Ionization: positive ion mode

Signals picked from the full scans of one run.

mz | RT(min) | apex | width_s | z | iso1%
390.920 | 2.17 | 5.0e1 | 6 | - | -
375.908 | 2.17 | 4.3e1 | 2 | - | -
514.029 | 2.17 | 4.2e1 | 3 | - | -
286.929 | 2.18 | 1.8e2 | 7 | - | -
491.977 | 2.18 | 4.3e1 | 4 | - | -
321.043 | 2.19 | 1.9e2 | 5 | 1 | 20
356.964 | 2.19 | 5.9e1 | 5 | - | -
254.155 | 2.21 | 7.8e1 | 4 | - | -
382.830 | 2.21 | 4.3e1 | 12 | - | -
176.968 | 2.22 | 4.2e1 | 3 | - | -
128.949 | 2.23 | 5.6e1 | 18 | - | -
178.983 | 2.23 | 4.5e1 | 9 | - | -
103.057 | 2.25 | 6.3e1 | 4 | - | -
383.830 | 2.26 | 4.6e1 | 8 | - | -
140.953 | 2.29 | 8.0e1 | 5 | - | -
149.931 | 2.29 | 4.9e1 | 4 | - | -
131.011 | 2.31 | 4.6e1 | 6 | - | -
383.835 | 2.31 | 4.4e1 | 6 | - | -
101.964 | 2.32 | 9.8e1 | 50 | - | -
130.966 | 2.32 | 5.9e1 | 10 | - | -
229.989 | 2.32 | 5.5e1 | 4 | - | -
524.001 | 2.32 | 4.7e1 | 5 | - | -
521.994 | 2.33 | 1.1e2 | 5 | - | -
247.985 | 2.33 | 9.8e1 | 6 | - | -
168.043 | 2.33 | 5.3e1 | 6 | - | -
131.009 | 2.33 | 5.1e1 | 4 | - | -
386.126 | 2.33 | 4.2e1 | 3 | - | -
305.115 | 2.34 | 9.7e1 | 4 | - | -
210.071 | 2.35 | 9.3e1 | 3 | 1 | 22
194.995 | 2.35 | 4.5e1 | 4 | - | -
192.999 | 2.36 | 8.9e1 | 3 | - | -
321.089 | 2.37 | 8.9e1 | 4 | - | -
182.962 | 2.37 | 6.8e1 | 14 | - | -
149.934 | 2.38 | 4.6e1 | 3 | - | -
275.104 | 2.39 | 5.8e1 | 5 | - | -
186.002 | 2.39 | 5.3e1 | 5 | - | -
297.078 | 2.39 | 5.1e1 | 12 | - | -
178.987 | 2.39 | 4.2e1 | 4 | - | -
186.966 | 2.40 | 1.4e2 | 7 | - | -
355.049 | 2.40 | 7.8e1 | 5 | - | -
149.930 | 2.44 | 4.8e1 | 6 | - | -
383.837 | 2.44 | 4.4e1 | 21 | - | -
140.948 | 2.45 | 6.2e1 | 5 | - | -
147.936 | 2.45 | 6.1e1 | 9 | - | -
382.837 | 2.46 | 4.6e1 | 14 | - | -
167.087 | 2.49 | 1.5e2 | 3 | - | -
131.049 | 2.49 | 4.7e1 | 5 | - | -
196.057 | 2.49 | 1.0e2 | 4 | - | -
394.196 | 2.49 | 6.9e1 | 4 | - | -
463.959 | 2.52 | 9.2e1 | 5 | - | -
128.951 | 2.52 | 5.8e1 | 4 | - | -
520.976 | 2.52 | 5.1e1 | 4 | - | -
223.056 | 2.52 | 5.0e1 | 5 | - | -
142.990 | 2.53 | 1.5e2 | 5 | - | -
114.956 | 2.53 | 5.0e1 | 4 | - | -
297.080 | 2.58 | 4.8e1 | 4 | - | -
178.087 | 2.59 | 5.2e1 | 3 | - | -
186.953 | 2.60 | 8.5e1 | 8 | - | -
147.931 | 2.60 | 5.1e1 | 3 | - | -
344.095 | 2.60 | 5.5e1 | 4 | - | -
142.988 | 2.61 | 5.4e1 | 15 | - | -
382.839 | 2.62 | 4.7e1 | 8 | - | -
114.958 | 2.63 | 6.1e1 | 29 | - | -
182.961 | 2.64 | 6.5e1 | 30 | - | -
433.121 | 2.66 | 1.6e2 | 2 | 1 | 23
279.127 | 2.67 | 4.8e1 | 4 | - | -
113.963 | 2.69 | 1.1e2 | 50 | - | -
128.950 | 2.69 | 6.2e1 | 24 | - | -
206.041 | 2.70 | 1.3e2 | 4 | - | -
382.832 | 2.70 | 4.4e1 | 12 | - | -
297.076 | 2.70 | 4.3e1 | 6 | - | -
140.950 | 2.71 | 7.6e1 | 15 | - | -
158.960 | 2.71 | 1.7e2 | 49 | - | -
186.965 | 2.71 | 1.5e2 | 12 | - | -
139.985 | 2.71 | 8.2e1 | 48 | - | -
101.008 | 2.71 | 4.6e1 | 49 | - | -
101.506 | 2.72 | 5.5e1 | 49 | - | -
380.837 | 2.73 | 5.1e1 | 22 | - | -
154.965 | 2.74 | 8.7e1 | 49 | - | -
117.959 | 2.75 | 1.5e2 | 49 | - | -
125.964 | 2.75 | 5.4e1 | 49 | - | -
140.951 | 2.76 | 8.0e1 | 17 | - | -
534.012 | 2.78 | 1.8e2 | 3 | 1 | 31
297.075 | 2.78 | 4.3e1 | 6 | - | -
294.008 | 2.79 | 1.8e2 | 4 | - | -
453.053 | 2.79 | 1.5e2 | 4 | - | -
456.057 | 2.79 | 1.4e2 | 6 | - | -
296.005 | 2.79 | 1.1e2 | 3 | - | -
540.008 | 2.79 | 1.0e2 | 5 | 1 | 26
458.053 | 2.79 | 7.5e1 | 4 | - | -
454.044 | 2.79 | 4.9e1 | 4 | - | -
365.966 | 2.79 | 4.3e1 | 5 | - | -
186.953 | 2.81 | 7.4e1 | 5 | - | -
137.963 | 2.82 | 6.2e1 | 49 | - | -
380.834 | 2.82 | 4.8e1 | 12 | - | -
111.016 | 2.83 | 5.9e1 | 4 | - | -
350.060 | 2.85 | 1.2e2 | 3 | - | -
135.101 | 2.85 | 1.2e2 | 3 | - | -
138.977 | 2.85 | 9.7e1 | 49 | - | -
351.065 | 2.85 | 7.3e1 | 2 | - | -
